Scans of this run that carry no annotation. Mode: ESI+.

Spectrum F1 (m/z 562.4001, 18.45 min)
450.4739 100
544.5944 25
545.5521 14
449.5242 7
517.5148 7
543.6053 5
499.4971 5
527.5013 4
505.7973 3
451.3556 3

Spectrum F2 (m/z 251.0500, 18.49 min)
233.2638 100
154.1906 31
232.1755 20
194.2126 15
191.2018 11
163.1748 7
234.2820 6
149.1851 6
167.2090 6
195.2110 5

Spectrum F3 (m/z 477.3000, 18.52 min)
421.3923 100
420.4194 37
459.5256 11
365.3688 10
364.3537 5
422.1045 3

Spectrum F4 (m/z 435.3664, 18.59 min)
435.3687 100
323.2429 57
281.2448 18
169.1196 8
323.1056 4
363.3232 3
140.1070 3
379.1676 2
138.1277 2
251.1974 2

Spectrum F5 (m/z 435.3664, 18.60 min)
323.3438 100
379.2550 16
417.4204 10
281.3159 6
324.2412 3

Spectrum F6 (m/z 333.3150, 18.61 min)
315.3742 100
211.2174 33
151.1947 22
193.2246 21
109.0989 16
297.3654 16
287.3423 13
277.2358 10
205.2366 7
219.2534 5

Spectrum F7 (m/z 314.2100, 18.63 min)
297.3541 100
255.3045 12
271.3421 8
240.2935 4
298.2193 3

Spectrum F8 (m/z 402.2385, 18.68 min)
318.2900 100
384.4125 98
385.3805 36
345.4200 28
366.4458 13
346.3749 13
343.4160 12
344.3976 10
355.4086 9
281.3407 7

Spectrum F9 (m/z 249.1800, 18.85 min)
163.1964 100
193.1861 59
165.1624 58
151.1868 55
109.1304 40
179.2314 39
203.2426 13
230.7336 11
165.8373 7
192.1966 7

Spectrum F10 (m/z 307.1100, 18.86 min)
251.0465 100
307.1092 21

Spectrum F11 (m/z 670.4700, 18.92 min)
653.5119 100
196.2520 39
195.0424 25
652.6365 25
607.6966 18
558.6588 14
625.6221 14
610.6170 12
611.6802 12
612.6682 8

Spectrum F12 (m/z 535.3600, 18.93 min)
475.4124 100
517.5894 36
476.4112 14
423.4602 13
477.5002 12
422.4817 10
479.5640 9
490.5307 8
516.6785 7
499.6856 6

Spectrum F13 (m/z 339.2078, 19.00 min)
322.2274 100
269.3102 85
149.1770 61
113.0823 24
323.1383 21
109.1355 20
127.0954 19
304.3472 15
227.2762 15
305.2141 15

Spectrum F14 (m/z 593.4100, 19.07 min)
255.2305 100
537.1744 74
481.3254 71
133.0856 68
480.3374 43
184.0734 43
444.5416 40
100.1047 39
127.8655 38
298.2731 38

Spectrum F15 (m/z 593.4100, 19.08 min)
535.5234 100
575.4469 27
480.5214 22
534.4860 21
481.4827 18
584.7670 15
533.4810 14
576.4865 12
537.4459 10
517.5333 7

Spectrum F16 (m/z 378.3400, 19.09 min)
361.3964 100
318.3963 19
238.2718 10
266.2660 10
346.4082 9
245.2264 9
230.9165 8
220.1862 7
335.7301 7
316.6559 7

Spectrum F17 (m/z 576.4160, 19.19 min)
464.4676 100
558.5901 68
548.6109 53
463.5099 48
559.5491 41
477.4766 18
436.4503 18
462.5043 15
502.5468 13
518.5195 12

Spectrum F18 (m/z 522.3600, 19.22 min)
477.4665 100
410.4801 34
476.5032 31
421.4052 14
420.4251 7
478.1830 6
475.6742 4

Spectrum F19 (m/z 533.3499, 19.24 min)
515.7124 100
447.2784 43
420.0323 41
477.4821 36
255.2924 29
436.9849 28
273.3434 22
475.6740 22
395.2803 20
455.4662 16

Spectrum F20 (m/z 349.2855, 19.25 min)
331.4031 100
293.3651 16
313.3039 15
191.1972 12
291.3647 10
123.1553 9
149.1303 8
303.3654 7
289.3347 7
247.2164 6

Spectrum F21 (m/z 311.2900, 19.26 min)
151.1990 100
293.3218 62
191.2139 28
137.0966 27
233.2522 20
127.1520 13
149.1634 12
125.0635 9
251.3113 9
153.1161 7

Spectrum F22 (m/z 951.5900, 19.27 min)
364.1750 100
363.1716 97
307.1090 66
308.1120 47
365.1776 37
251.0465 23
309.1156 14
252.0497 12
519.2570 10
419.2355 6

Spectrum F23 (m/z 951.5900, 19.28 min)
476.4798 100
475.4691 68
477.4384 59
364.3183 57
420.3672 54
363.2917 48
419.3501 38
421.3586 25
365.3123 21
307.2299 13

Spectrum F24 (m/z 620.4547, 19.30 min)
565.4044 100
508.5085 74
602.5448 51
535.4923 34
575.3844 20
603.6003 18
562.6464 16
533.6210 11
564.4717 10
560.6070 10

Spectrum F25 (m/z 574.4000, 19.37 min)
100.1121 100
184.0732 15
277.2161 5
140.1432 2
550.2688 2
549.2643 2
462.3818 2

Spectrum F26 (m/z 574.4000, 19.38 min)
475.4003 100
557.5717 57
462.5193 35
435.5143 18
517.3964 15
556.6046 15
514.4218 12
513.4108 10
184.1669 9
518.4514 7

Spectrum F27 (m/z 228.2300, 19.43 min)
175.1832 100
186.0353 79
212.0989 69
126.1564 56
88.1254 48
130.1686 40
201.0399 28
225.2063 28
125.1303 26
172.0988 25

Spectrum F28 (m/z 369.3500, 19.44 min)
351.4098 100
313.3352 20
247.2556 14
229.2780 10
308.7581 6
295.3204 6
267.3099 4
149.1968 4
183.2344 3
269.2008 3

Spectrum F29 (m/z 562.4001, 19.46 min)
544.5699 100
545.5802 63
418.4169 55
504.4885 25
543.6305 21
336.3736 18
235.2267 17
502.5756 16
417.4118 16
517.6170 15

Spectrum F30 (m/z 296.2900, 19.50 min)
254.2716 100
213.1467 39
195.1798 34
214.1688 28
241.0699 27
254.9708 23
84.0891 21
169.2081 19
227.8521 15
127.0680 14

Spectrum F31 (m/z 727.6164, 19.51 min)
588.6959 100
615.7326 57
710.7001 42
476.4986 18
709.7622 16
255.3160 14
256.2885 7
589.5833 4
573.7063 4
667.7196 3

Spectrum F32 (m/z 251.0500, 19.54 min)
154.1737 100
193.2351 46
209.2021 45
123.1434 42
223.1873 22
163.1892 20
153.2010 19
234.2720 19
195.1726 17
174.9919 15

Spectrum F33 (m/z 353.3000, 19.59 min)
231.2798 100
203.2437 28
297.3015 19
189.1735 16
149.1700 16
241.2631 13
165.2067 12
151.1647 10
128.1187 9
193.2361 8

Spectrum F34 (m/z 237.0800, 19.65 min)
195.0359 100
116.9680 82
134.9785 10
237.0833 6
152.9891 2

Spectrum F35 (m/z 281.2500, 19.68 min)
245.2794 100
207.1999 37
264.2917 29
225.2263 26
181.1982 21
169.1949 21
193.2344 17
155.1382 16
238.2890 13
149.0876 13

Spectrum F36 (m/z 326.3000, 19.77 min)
309.3823 100
183.1733 10
139.0889 2
224.9933 2

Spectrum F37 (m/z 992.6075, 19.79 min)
184.0731 100
104.1070 81
496.3394 71
497.3423 67
185.0764 12
478.3280 11
479.3325 10
105.1104 8

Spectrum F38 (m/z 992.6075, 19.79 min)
496.5272 100
497.5121 78
600.6394 37
599.6204 34
478.5222 16
479.4897 12
510.6152 7
511.6634 4
498.2398 4
518.5221 4

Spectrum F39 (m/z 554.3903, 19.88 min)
496.5050 100
537.5687 17
536.5579 12
509.4890 9
481.4056 8
491.4349 8
497.4366 5
519.6631 4
535.6492 4
494.6691 3

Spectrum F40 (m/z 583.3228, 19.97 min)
565.5821 100
564.8735 9
566.5399 5
538.5829 3
523.6768 3
525.5908 3
527.5355 2
537.5730 2
526.6514 2

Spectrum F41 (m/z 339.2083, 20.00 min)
321.3756 100
303.3355 12
283.2704 11
293.2363 7
279.2867 6
322.3828 5
255.2957 4
265.3092 4
217.2575 3
237.2623 3

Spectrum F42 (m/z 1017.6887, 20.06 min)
496.5255 100
522.5570 93
625.6854 45
478.4859 18
504.5029 10
679.6763 8
536.5890 7
510.5348 7
958.9080 3
521.7011 2

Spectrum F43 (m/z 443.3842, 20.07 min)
387.4302 100
426.4888 50
398.4452 48
424.8978 40
397.4589 38
385.3954 34
407.4975 28
321.3217 26
300.2671 21
401.4048 20

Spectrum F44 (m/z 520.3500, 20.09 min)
419.2341 100
363.1717 96
475.2968 43
461.2541 30
104.1071 22
460.2511 11
105.1104 6
307.1089 5
407.3002 4
408.3053 2

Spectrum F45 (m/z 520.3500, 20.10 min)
475.4031 100
419.3265 14
407.4257 5
461.4067 5
460.3821 5
408.4286 3
502.6609 2

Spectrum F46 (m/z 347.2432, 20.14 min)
291.2458 100
329.4065 49
235.2293 19
225.2645 5
319.3600 4
289.3573 4
193.1732 4
217.2653 4
330.3728 3
311.2846 3

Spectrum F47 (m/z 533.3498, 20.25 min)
392.4468 100
515.6148 16
516.7366 6
419.4882 5
456.5471 5
390.4117 4
349.9077 4
525.0070 4
514.5387 4
440.5337 3

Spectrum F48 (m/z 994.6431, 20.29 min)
520.4222 100
519.4315 75
866.3730 5
928.4888 4
668.7679 4
883.1931 3
908.9003 3
552.0239 3
707.6902 3
612.6110 3

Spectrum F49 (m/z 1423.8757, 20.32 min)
949.9070 100
1223.1818 58
1352.1329 47
742.9268 36
1357.4087 35
962.9883 35
292.9119 33
1158.8832 31
1156.6298 30
325.3221 28

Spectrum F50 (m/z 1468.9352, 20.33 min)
994.8610 100
993.8855 74
1110.4470 23
1408.2599 23
1436.2721 21
1268.2251 18
1399.9199 18
1011.6437 16
1427.0267 14
726.5957 14

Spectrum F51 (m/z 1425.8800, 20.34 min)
952.0673 100
1412.5975 93
1408.1177 90
1209.1637 43
1138.0021 34
1106.7931 34
1257.6284 33
1210.8602 30
934.8499 28
1017.7261 27

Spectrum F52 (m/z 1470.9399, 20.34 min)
996.8339 100
1416.0079 53
995.8801 45
1422.1083 25
994.8949 23
1057.7423 16
1415.0251 16
1074.6609 12
1449.5189 10
613.3978 10

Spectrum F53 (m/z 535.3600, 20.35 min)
437.0859 100
493.1468 94
363.1737 37
184.0734 31
422.3155 22
479.1381 16
227.1763 15
364.1650 14
419.2302 13
499.1526 12

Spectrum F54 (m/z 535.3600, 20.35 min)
475.3940 100
517.5933 12
422.4555 9
476.4327 8
493.3139 8
479.4583 6
516.6765 4
423.4321 4
490.4465 4
499.7218 3

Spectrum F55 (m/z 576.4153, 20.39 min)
464.5557 100
558.6376 68
517.5229 66
477.5282 51
559.6522 41
391.4275 25
557.6934 21
476.7164 18
565.2107 16
518.7606 16

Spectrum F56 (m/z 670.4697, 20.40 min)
195.1089 100
196.1692 89
652.7397 52
625.5941 39
653.6129 33
367.3760 25
569.6447 24
635.1536 19
255.2035 18
485.5076 17

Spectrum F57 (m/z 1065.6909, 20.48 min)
1047.8552 100
591.5941 52
1004.4485 48
1033.8295 47
978.9474 41
945.2366 39
801.3046 35
953.6343 35
779.6277 35
964.7310 32

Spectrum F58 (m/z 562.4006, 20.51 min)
544.8116 100
499.4870 56
450.5158 55
504.5523 37
545.5303 31
517.5068 30
392.1271 20
543.9939 20
475.5532 20
554.1472 19

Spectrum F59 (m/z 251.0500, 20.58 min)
151.1723 100
125.1687 39
175.2212 34
152.1150 34
223.1760 21
83.0818 18
192.2383 18
221.2624 15
140.1836 11
110.0440 9

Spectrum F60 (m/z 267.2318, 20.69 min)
95.0857 100
109.1013 85
137.1325 81
123.1169 74
249.2211 63
267.2292 58
141.0910 57
165.1274 56
179.1431 54
151.1482 43

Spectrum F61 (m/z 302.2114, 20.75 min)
246.8275 100
245.8485 55
217.2351 41
243.9872 40
202.1741 35
265.8135 35
161.0854 33
264.9441 32
157.1665 24
189.1394 21

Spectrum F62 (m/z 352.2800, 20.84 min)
208.1824 100
333.8036 17
209.1898 13
137.1516 5
291.3504 5
179.9997 4
246.1899 4
181.1541 4
150.1550 4
128.1391 3

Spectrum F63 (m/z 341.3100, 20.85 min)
271.3173 100
219.2711 50
309.3354 30
111.1356 29
136.9175 17
123.1630 15
177.2278 12
286.1935 10
271.9813 9
139.1659 9

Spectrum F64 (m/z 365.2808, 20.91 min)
347.3897 100
307.3800 29
243.1837 13
309.2594 13
320.3825 12
305.3781 11
348.3030 6
337.4088 6
165.1637 5
151.1869 5

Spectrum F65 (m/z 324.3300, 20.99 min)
212.2207 100
266.2797 53
305.2521 49
213.2288 45
295.7773 39
124.1500 31
297.1796 29
203.1505 27

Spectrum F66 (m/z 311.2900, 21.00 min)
293.3678 100
151.1743 33
255.2486 18
123.0799 16
197.2389 6
237.2327 6
111.0669 6
233.1868 6
265.3181 5
251.2970 5

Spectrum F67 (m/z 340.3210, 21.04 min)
299.3354 100
183.2025 78
293.3146 72
179.2241 58
279.7411 42
310.7254 40
321.3560 38
253.2838 37
267.3220 35
138.0778 35

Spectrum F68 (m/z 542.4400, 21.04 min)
542.4409 100
283.2630 79
215.1274 74
104.1070 2

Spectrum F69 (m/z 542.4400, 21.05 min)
215.2157 100
284.1981 11
524.6461 10
215.9595 9
525.6090 7
260.2874 6
479.4485 6
430.5220 4
468.5627 3
523.4967 3

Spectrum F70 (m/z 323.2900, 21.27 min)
305.3659 100
287.3467 19
267.3105 12
123.0973 8
165.1881 6
151.1351 5
249.2553 5
253.2202 5
181.2302 5
197.2299 5

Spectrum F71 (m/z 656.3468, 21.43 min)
639.5724 100
611.6693 59
544.5941 32
638.6452 24
610.5300 19
581.5416 15
570.5869 12
597.5585 11
463.5566 11
571.6255 10

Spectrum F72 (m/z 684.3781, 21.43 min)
639.3203 100
611.3256 80
369.1825 60
583.2577 24
433.1535 18
359.0284 10
377.0910 6
527.1948 6
555.2628 6
621.3105 6

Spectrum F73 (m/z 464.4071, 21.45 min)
464.4066 100
352.2817 69
309.2758 23
197.1506 15
223.1662 3
156.1382 2
335.2917 2
263.1975 2

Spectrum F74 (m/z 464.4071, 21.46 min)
352.3729 100
309.3592 38
446.5231 18
353.0569 7
447.4033 6
445.4642 6
197.1987 5
429.4202 3
419.4356 3
401.3989 2

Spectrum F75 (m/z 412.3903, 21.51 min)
395.4759 100
393.4226 14
377.4512 9
365.7039 6
269.3298 4
354.6844 4
284.6867 3
305.6751 3
310.2850 3
359.2809 3

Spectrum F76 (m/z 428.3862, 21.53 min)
383.4273 100
365.4347 57
410.4462 45
411.3819 25
382.7098 11
319.1272 11
393.4463 10
341.1665 8
270.2867 8
285.2713 8

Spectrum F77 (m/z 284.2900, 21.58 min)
124.1381 100
226.2185 81
241.2886 56
224.2628 55
255.3033 51
130.0605 44
149.0450 39
243.2625 38
99.0069 31
140.1402 30

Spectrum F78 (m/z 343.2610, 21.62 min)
138.1119 100
325.3975 85
185.1801 70
139.0716 16
287.2480 16
259.2611 14
171.1165 10
282.3174 7
315.3735 7
298.3570 6

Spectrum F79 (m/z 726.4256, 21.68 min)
639.5171 100
627.7426 17
708.6942 16
666.7871 10
709.7434 9
628.6426 8
614.6832 7
667.7799 7
707.7233 6
665.9755 5

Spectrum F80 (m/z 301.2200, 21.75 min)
217.1757 100
283.3232 45
201.2476 21
245.2359 17
189.1704 14
135.1798 11
149.0637 11
227.2339 10
231.2477 10
203.2205 10

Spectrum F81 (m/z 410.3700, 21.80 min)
365.4190 100
393.4277 67
354.3800 50
353.2859 33
287.3606 23
375.4447 21
349.3118 15
138.1606 14
340.4104 12
366.6590 11

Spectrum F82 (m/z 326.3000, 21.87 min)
299.3721 100
224.2276 49
183.1219 47
139.1345 40
203.2385 39
238.2487 34
130.0907 33
140.0517 32

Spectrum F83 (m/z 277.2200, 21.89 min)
259.3022 100
151.0771 59
203.2211 49
175.1655 45
193.2144 37
205.2407 36
221.2128 32
189.1776 30
135.1145 25
149.1483 22

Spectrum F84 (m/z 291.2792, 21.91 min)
273.3039 100
217.2111 21
135.0792 19
235.2068 14
151.1487 13
149.1262 13
207.2543 12
203.2542 10
193.2387 9
233.2004 8

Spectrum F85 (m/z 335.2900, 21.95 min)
279.3489 100
265.3255 82
137.1459 77
223.2237 69
111.1168 50
209.2635 47
195.2370 43
293.3667 38
149.1734 35
189.1844 35

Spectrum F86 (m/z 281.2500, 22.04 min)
207.2461 100
151.1108 93
179.2142 89
211.1901 76
183.2217 69
111.1427 68
137.1617 64
155.0763 59
127.1190 47
125.1452 39

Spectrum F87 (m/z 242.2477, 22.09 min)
224.1752 100
182.0625 75
196.1815 13
188.1060 11
111.1448 10
164.1772 9
186.9524 8
168.1718 8
182.9523 7
156.1407 7

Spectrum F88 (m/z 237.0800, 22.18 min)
195.0359 100
116.9681 53
237.0832 13
219.2107 9
134.9785 7
135.1168 3
149.1325 2
152.9891 2
109.1013 2
95.0857 2

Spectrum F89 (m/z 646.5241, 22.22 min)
492.3991 100
380.2745 82
379.2691 63
535.4055 49
646.5242 46
491.3934 39
534.3993 20
519.4129 16
544.4644 14
518.4057 8

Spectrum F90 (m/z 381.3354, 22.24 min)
259.3208 100
325.3689 44
149.1111 34
203.2287 29
364.3987 14
311.3280 13
135.1473 10
362.7054 10
163.1908 7
307.3526 7

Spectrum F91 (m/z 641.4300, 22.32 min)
633.1168 100
309.3640 69
623.5089 9
596.5986 7
595.5762 6
624.4099 5
581.5291 4
589.0692 4
529.5773 3
611.1393 3

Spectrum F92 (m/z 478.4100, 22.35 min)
235.2939 100
459.6839 48
208.0983 19
420.7262 15
444.6923 14

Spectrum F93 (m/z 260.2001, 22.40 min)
204.2472 100
225.2796 31
175.1862 29
230.0099 21
162.1606 20
215.2297 17
153.1485 17
167.0444 14
143.1507 12
223.2851 12

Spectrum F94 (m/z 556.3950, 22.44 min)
539.5533 100
538.6039 76
511.5254 42
493.3884 38
497.5286 34
513.5681 31
470.5261 25
537.6620 24
215.1313 22
496.2617 22

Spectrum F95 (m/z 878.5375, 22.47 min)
861.8695 100
860.9066 45
818.2169 17
791.9167 13
835.8430 11
854.2732 10
781.4849 9
693.6310 8
860.2760 8
679.7474 8

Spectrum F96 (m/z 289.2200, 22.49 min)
191.1990 100
233.2885 55
149.1545 46
177.2191 32
187.2261 14
231.2686 13
135.1645 12
201.2005 7
109.0765 6
191.9791 6

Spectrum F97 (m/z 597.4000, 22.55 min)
589.0429 100
309.3472 40
579.6063 3

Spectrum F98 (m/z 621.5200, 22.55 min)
621.5251 100
509.3996 36
565.2106 15
508.3967 14
396.2719 11
397.2750 11
354.2688 4
353.2655 3
309.2784 3
509.1534 3

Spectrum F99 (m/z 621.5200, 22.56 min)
509.5507 100
508.5940 44
565.3817 30
396.3700 20
397.3935 19
613.0947 11
309.3451 7
603.5884 2
510.4833 2
566.3706 2

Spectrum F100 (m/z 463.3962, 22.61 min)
463.4004 100
351.2742 39
309.2760 15
197.1508 7
140.1070 2
391.3544 2
405.3334 1
279.2297 1
98.0964 1

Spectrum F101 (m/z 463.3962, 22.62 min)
351.3871 100
445.5191 12
352.0746 6
419.4421 5
405.4929 3
407.3717 3
444.5086 2
446.4113 2
448.5329 2

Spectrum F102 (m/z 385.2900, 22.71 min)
263.3130 100
259.3208 99
217.2288 93
273.3026 62
315.3708 58
353.2741 54
179.1561 42
203.2602 33
218.0988 26
299.3606 25

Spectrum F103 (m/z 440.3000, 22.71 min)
268.2908 100
440.3065 67
266.2843 64
422.2931 62
286.3014 55
267.2878 31
284.2950 22
366.2682 19
285.2979 18
365.2656 5

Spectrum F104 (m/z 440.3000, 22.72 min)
422.4723 100
421.4969 55
423.2753 4
384.3739 2

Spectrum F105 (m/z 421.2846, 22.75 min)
266.2842 100
421.2858 91
258.1851 82
220.1695 42
267.2876 41
202.1225 17
404.2584 11
164.1070 7
200.1066 7
155.0104 6

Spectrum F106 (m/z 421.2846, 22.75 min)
258.3083 100
220.2239 62
404.4589 24
155.0572 15
258.9798 14
202.2406 9
220.9500 8
164.1152 8
200.2575 5
375.4630 4

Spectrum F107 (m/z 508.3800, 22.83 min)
396.4832 100
490.5913 60
491.5519 48
406.3856 33
463.5606 11
241.2520 10
489.7114 10
450.5431 9
445.4700 7
462.6505 6

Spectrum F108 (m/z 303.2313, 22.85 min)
177.1750 100
219.2214 60
135.0656 49
217.2474 33
229.2756 29
215.2573 22
286.2193 20
151.1858 19
205.9901 8
121.1535 7

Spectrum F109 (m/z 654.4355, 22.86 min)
341.2107 100
135.0803 48
285.1486 39
184.0732 37
309.2060 13
173.0957 10
100.1120 10
106.9132 9
614.5316 8
467.4961 7

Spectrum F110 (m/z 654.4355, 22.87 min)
341.2926 100
609.5505 72
553.4156 50
285.2233 21
636.6381 12
309.3566 9
541.5995 8
596.7629 7
598.2452 7
608.2680 6

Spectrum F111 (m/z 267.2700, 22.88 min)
123.1380 100
151.1837 73
209.2683 68
210.2655 62
95.0938 61
250.1917 46
211.2424 41
225.2818 36
139.1711 21
155.1547 20

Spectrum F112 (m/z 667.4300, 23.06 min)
102.0913 100
517.3516 63
184.0735 50
184.1693 31
195.0354 18
609.4320 17
309.2764 17
385.2670 16
229.1438 16
123.1169 15

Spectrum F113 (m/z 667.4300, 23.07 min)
649.7032 100
517.6068 99
609.6760 64
618.1933 45
650.5652 40
607.7166 32
476.5098 26
611.6141 21
554.6611 18
631.9349 17

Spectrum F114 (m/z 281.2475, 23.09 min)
281.2451 100
123.1168 65
109.1012 65
263.2365 62
95.0856 57
151.1479 41
137.1324 38
113.0597 34
264.2401 31
235.2417 25

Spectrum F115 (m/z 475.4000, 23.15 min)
419.3665 100
363.4352 49
457.5395 20
460.5576 10
456.7332 3
420.3680 3
401.2857 3
417.4574 2

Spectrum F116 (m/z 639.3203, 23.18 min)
611.5281 100
583.4430 27
369.3213 11
621.4705 5
612.1793 4
433.3087 4

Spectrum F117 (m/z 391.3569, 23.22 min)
149.1755 100
279.2914 72
191.2465 66
123.1496 49
167.1983 26
125.1317 25
374.4440 24
269.2751 24
261.1603 20
135.1590 12

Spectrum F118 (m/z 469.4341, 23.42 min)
451.5365 100
450.6986 19
424.5097 14
433.4952 9
425.4242 8
395.2039 8
396.4062 7
437.6625 6
460.9117 6
385.4579 5

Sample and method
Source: Homo sapiens
Mass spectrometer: LTQ Orbitrap Velos
This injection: time: 24 h; material: primary human airway epithelial cells; treatment: icMERS-CoV infection; method: lipidomics LC-MS/MS positive mode, HSS T3 column, LTQ Orbitrap Velos
Dataset: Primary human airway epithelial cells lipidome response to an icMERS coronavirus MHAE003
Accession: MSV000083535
